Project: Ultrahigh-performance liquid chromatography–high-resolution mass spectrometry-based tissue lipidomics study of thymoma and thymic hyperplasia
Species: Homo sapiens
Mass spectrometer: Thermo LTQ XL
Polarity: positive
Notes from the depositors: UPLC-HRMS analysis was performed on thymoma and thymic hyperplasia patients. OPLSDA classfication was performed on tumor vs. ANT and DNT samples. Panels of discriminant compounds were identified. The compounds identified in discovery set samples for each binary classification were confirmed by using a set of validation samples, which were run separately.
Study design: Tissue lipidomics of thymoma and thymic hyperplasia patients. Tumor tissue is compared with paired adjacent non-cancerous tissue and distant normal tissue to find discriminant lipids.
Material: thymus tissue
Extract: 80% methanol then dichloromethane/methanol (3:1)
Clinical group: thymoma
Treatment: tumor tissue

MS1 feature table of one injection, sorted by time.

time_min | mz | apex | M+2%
0.55 | 150.112 | 5.4e4 | -
0.55 | 203.149 | 4.4e4 | -
0.55 | 138.906 | 4.1e4 | -
0.55 | 362.929 | 3.2e4 | -
0.55 | 430.917 | 3.1e4 | -
0.55 | 160.133 | 3.1e4 | -
0.55 | 229.154 | 2.9e4 | -
0.55 | 144.101 | 2.8e4 | -
0.55 | 370.867 | 2.7e4 | -
0.55 | 409.180 | 2.7e4 | -
0.55 | 198.680 | 2.6e4 | -
0.55 | 218.919 | 2.5e4 | -
0.55 | 148.935 | 2.4e4 | -
0.55 | 290.854 | 2.4e4 | -
0.55 | 453.206 | 2.2e4 | -
0.55 | 155.053 | 2.2e4 | -
0.55 | 446.891 | 2.2e4 | -
0.55 | 241.154 | 2.1e4 | -
0.55 | 305.960 | 2.1e4 | -
0.55 | 409.187 | 2.0e4 | -
0.55 | 497.234 | 1.9e4 | -
0.55 | 794.714 | 1.8e4 | -
0.55 | 432.277 | 1.7e4 | -
0.55 | 136.047 | 1.6e4 | -
0.55 | 504.842 | 1.6e4 | -
0.55 | 173.078 | 1.6e4 | -
0.55 | 191.039 | 1.5e4 | -
0.55 | 429.328 | 1.5e4 | -
0.55 | 140.903 | 1.4e4 | -
0.55 | 154.072 | 1.4e4 | -
0.55 | 216.062 | 1.2e4 | -
0.55 | 566.884 | 1.2e4 | -
0.55 | 194.138 | 1.2e4 | -
0.55 | 182.103 | 1.1e4 | -
0.55 | 280.091 | 1.1e4 | -
0.55 | 426.827 | 1.1e4 | -
0.55 | 196.867 | 9.6e3 | -
0.55 | 185.128 | 9.1e3 | -
0.55 | 196.705 | 8.4e3 | -
0.55 | 238.045 | 7.9e3 | -
0.57 | 112.895 | 7.3e4 | -
0.57 | 143.048 | 5.9e4 | -
0.57 | 300.883 | 5.7e4 | -
0.57 | 121.974 | 4.9e4 | -
0.57 | 378.898 | 4.5e4 | -
0.57 | 365.155 | 4.3e4 | -
0.57 | 154.058 | 4.1e4 | -
0.57 | 172.094 | 3.7e4 | -
0.57 | 235.180 | 3.5e4 | -
0.57 | 176.935 | 3.3e4 | -
0.57 | 185.959 | 3.1e4 | -
0.57 | 303.177 | 3.0e4 | -
0.57 | 273.493 | 2.9e4 | -
0.57 | 306.263 | 2.8e4 | -
0.57 | 384.843 | 2.7e4 | -
0.57 | 291.069 | 2.3e4 | -
0.57 | 277.103 | 2.2e4 | -
0.57 | 463.284 | 2.0e4 | -
0.57 | 119.089 | 2.0e4 | -
0.57 | 205.096 | 1.8e4 | -
0.57 | 327.998 | 1.5e4 | -
0.57 | 618.232 | 1.3e4 | -
0.57 | 114.892 | 1.3e4 | -
0.57 | 965.984 | 1.2e4 | -
0.57 | 302.880 | 1.2e4 | -
0.57 | 246.184 | 1.1e4 | -
0.57 | 163.977 | 1.1e4 | -
0.57 | 189.134 | 1.1e4 | -
0.57 | 197.100 | 1.0e4 | -
0.57 | 123.971 | 9.1e3 | -
0.57 | 241.498 | 8.9e3 | -
0.57 | 320.974 | 5.9e3 | -
0.58 | 120.065 | 7.1e4 | -
0.58 | 273.167 | 6.5e4 | -
0.58 | 182.081 | 5.6e4 | -
0.58 | 269.087 | 3.7e4 | -
0.58 | 321.130 | 3.4e4 | -
0.58 | 516.329 | 3.3e4 | -
0.58 | 192.024 | 3.3e4 | -
0.58 | 326.885 | 2.7e4 | -
0.58 | 334.294 | 2.6e4 | -
0.58 | 245.135 | 2.6e4 | -
0.58 | 154.059 | 2.3e4 | -
0.58 | 261.114 | 2.0e4 | -
0.58 | 258.899 | 1.9e4 | -
0.58 | 340.156 | 1.8e4 | -
0.58 | 248.871 | 1.6e4 | -
0.58 | 198.672 | 1.6e4 | -
0.58 | 500.236 | 1.5e4 | -
0.58 | 120.080 | 1.4e4 | -
0.58 | 186.148 | 1.4e4 | -
0.58 | 170.032 | 1.3e4 | -
0.58 | 176.065 | 1.3e4 | -
0.58 | 331.208 | 1.2e4 | -
0.58 | 172.133 | 1.0e4 | -
0.58 | 579.367 | 9.8e3 | -
0.58 | 169.058 | 9.5e3 | -
0.58 | 216.064 | 9.3e3 | -
0.58 | 222.867 | 9.1e3 | -
0.58 | 316.857 | 9.0e3 | -
